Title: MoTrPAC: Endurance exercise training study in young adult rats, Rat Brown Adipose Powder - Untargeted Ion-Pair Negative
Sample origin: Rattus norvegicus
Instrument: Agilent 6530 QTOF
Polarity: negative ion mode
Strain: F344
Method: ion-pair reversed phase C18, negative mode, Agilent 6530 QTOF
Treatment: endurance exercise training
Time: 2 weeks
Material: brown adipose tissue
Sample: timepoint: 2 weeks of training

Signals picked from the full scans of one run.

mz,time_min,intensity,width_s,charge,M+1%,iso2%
501.246,16.09,2.2e3,4,-,-,-
837.311,16.09,2.1e3,10,1,43,-
549.343,16.11,2.8e3,7,1,35,-
611.367,16.13,8.0e3,7,-,-,-
608.392,16.13,5.7e3,6,1,33,-
612.360,16.13,3.6e3,7,-,-,-
559.471,16.16,4.9e3,5,-,-,-
560.473,16.16,3.1e3,4,-,-,-
1051.517,16.16,2.6e3,9,1,55,-
537.489,16.18,7.6e3,6,1,32,-
1180.194,16.19,1.0e4,15,1,36,17
854.628,16.19,8.3e3,6,1,59,21
685.517,16.19,4.2e3,5,-,-,-
732.453,16.19,2.1e3,6,-,-,-
667.489,16.21,1.1e4,5,1,46,-
413.268,16.21,1.0e4,5,1,27,-
445.255,16.21,9.3e3,7,1,36,-
463.160,16.21,9.0e3,8,1,25,42
451.204,16.21,7.8e3,8,1,20,-
886.615,16.21,5.6e3,6,1,54,20
889.588,16.21,4.7e3,7,1,58,-
611.544,16.21,4.4e3,8,1,49,-
533.207,16.21,3.2e3,6,1,24,-
717.505,16.21,3.1e3,4,1,43,-
939.741,16.21,2.8e3,5,1,60,-
613.525,16.21,2.7e3,6,-,-,-
752.466,16.21,2.2e3,5,1,38,-
670.464,16.23,8.9e3,5,1,36,10
889.724,16.23,5.0e3,6,1,70,24
530.235,16.23,3.5e3,4,-,-,-
771.481,16.26,3.4e3,9,1,48,-
596.393,16.28,6.3e3,7,1,37,-
684.346,16.28,3.1e3,6,-,-,-
600.370,16.29,4.7e3,7,-,-,-
889.202,16.29,3.3e3,5,1,31,-
804.225,16.29,3.2e3,6,1,45,-
390.312,16.29,2.5e3,47,-,-,-
974.179,16.29,2.5e3,6,-,-,-
549.292,16.31,7.4e3,6,1,20,-
719.247,16.31,5.2e3,6,1,22,-
634.269,16.31,4.6e3,6,1,36,-
578.350,16.31,4.5e3,8,1,39,-
373.297,16.33,3.1e3,5,-,-,-
569.358,16.36,4.0e3,10,-,-,-
494.311,16.38,4.1e3,5,-,-,-
566.381,16.38,2.6e3,8,1,29,-
708.327,16.41,4.4e3,7,1,41,13
492.319,16.41,3.0e3,20,-,-,-
391.291,16.41,2.6e3,7,-,-,-
445.369,16.43,8.2e3,6,1,35,-
130.944,16.43,4.2e3,55,-,-,-
444.316,16.43,3.9e3,6,1,37,-
604.365,16.43,2.7e3,6,-,-,-
1062.018,16.43,2.2e3,5,-,-,-
596.393,16.44,7.7e3,7,1,39,11
684.346,16.44,4.1e3,8,1,40,-
443.248,16.44,4.1e3,8,-,-,-
854.299,16.44,3.8e3,7,1,33,-
506.243,16.44,2.8e3,6,-,-,-
939.279,16.44,2.8e3,8,1,49,-
389.268,16.46,6.2e3,6,1,25,-
392.242,16.46,5.7e3,6,1,30,-
386.328,16.46,4.8e3,5,-,-,-
1024.255,16.46,2.4e3,7,-,-,-
387.331,16.46,2.1e3,5,-,-,-
467.288,16.48,3.6e3,7,-,-,-
468.287,16.48,2.3e3,13,1,39,-
852.543,16.49,4.7e3,16,1,35,-
357.280,16.51,6.1e3,8,1,32,-
351.252,16.54,3.4e3,7,-,-,-
354.227,16.54,3.3e3,6,-,-,-
417.324,16.54,2.4e3,6,-,-,-
772.514,16.58,3.2e3,19,1,69,-
445.369,16.59,4.1e3,6,-,-,-
848.563,16.59,4.0e3,19,-,-,-
748.486,16.59,3.2e3,10,1,46,-
851.540,16.61,9.9e3,28,-,-,-
571.372,16.61,4.4e3,9,1,36,-
877.557,16.61,3.3e3,30,-,-,-
459.331,16.63,4.2e3,5,1,43,-
62.987,16.63,2.1e3,25,-,-,-
572.313,16.68,3.6e3,7,1,43,-
417.323,16.76,1.0e4,6,1,25,-
544.280,16.76,6.1e3,28,-,-,-
494.328,16.76,2.5e3,17,-,-,-
415.324,16.78,2.2e3,6,-,-,-
721.315,16.84,6.5e3,6,1,41,-
806.292,16.84,5.9e3,6,1,35,-
976.248,16.84,4.8e3,5,1,33,-
891.270,16.84,4.4e3,6,1,40,-
848.548,16.84,3.4e3,8,-,-,-
1061.224,16.84,3.2e3,7,1,39,-
1146.203,16.84,2.7e3,6,1,38,-
633.363,16.84,2.2e3,7,1,39,-
368.241,16.86,2.9e3,8,-,-,-
369.301,16.89,2.3e3,9,-,-,-
793.535,16.91,2.3e3,22,-,-,-
613.384,16.93,8.1e3,7,-,-,-
847.566,16.93,4.4e3,19,-,-,-
484.277,16.93,4.1e3,8,1,29,-
610.409,16.93,3.7e3,8,1,35,-
640.371,16.94,9.7e3,6,1,44,15
577.375,16.94,8.4e3,6,1,30,-
729.595,16.94,2.8e3,25,-,-,-
662.353,16.94,2.7e3,7,-,-,-
729.647,16.96,4.6e3,21,-,-,-
359.296,17.04,4.8e3,6,-,-,-
463.289,17.04,4.4e3,7,-,-,-
465.176,17.06,9.6e3,9,1,21,44
674.495,17.06,7.6e3,6,1,44,-
895.771,17.06,6.8e3,6,1,66,21
613.559,17.06,5.7e3,9,1,52,-
945.491,17.06,3.8e3,8,-,-,-
532.248,17.06,3.5e3,7,1,35,-
535.223,17.06,3.2e3,8,-,-,-
756.503,17.06,3.2e3,4,1,50,-
1030.466,17.06,2.9e3,6,1,37,-
529.274,17.06,2.8e3,7,-,-,-
753.524,17.06,2.4e3,5,1,61,-
538.197,17.06,2.3e3,6,-,-,-
1067.836,17.06,2.0e3,6,1,68,-
983.816,17.08,3.7e3,10,1,73,-
1011.858,17.08,3.4e3,13,1,94,46
462.200,17.08,2.1e3,9,-,-,-
453.219,17.09,7.2e3,9,-,-,-
1029.874,17.09,3.9e3,8,1,81,54
572.313,17.13,3.5e3,8,1,48,-
593.551,17.14,5.7e3,5,1,36,-
615.535,17.16,4.8e3,5,1,62,-
977.912,17.17,7.0e3,7,1,86,43
619.566,17.17,4.0e3,4,-,-,-
793.569,17.17,3.0e3,8,-,-,-
476.262,17.17,2.9e3,6,-,-,-
780.558,17.17,2.5e3,8,1,56,-
641.553,17.17,2.4e3,5,-,-,-
668.404,17.19,6.1e3,7,1,47,-
605.406,17.19,4.9e3,7,1,56,-
383.317,17.22,2.5e3,6,-,-,-
494.328,17.26,2.2e3,12,-,-,-
409.312,17.27,8.4e3,6,1,37,-
1115.444,17.27,2.9e3,5,1,40,-
945.488,17.29,6.7e3,7,-,-,-
446.332,17.29,4.1e3,6,1,47,-
1030.466,17.29,3.6e3,6,1,56,-
778.576,17.29,2.2e3,28,-,-,-
606.380,17.31,9.8e3,7,1,46,17
373.312,17.31,2.5e3,6,-,-,-
684.397,17.32,5.3e3,7,1,40,-
621.400,17.32,4.8e3,6,1,36,-
780.540,17.32,3.8e3,7,-,-,-
472.347,17.36,7.9e3,6,1,27,-
477.307,17.36,3.4e3,8,-,-,-
841.573,17.37,2.6e3,24,-,-,-
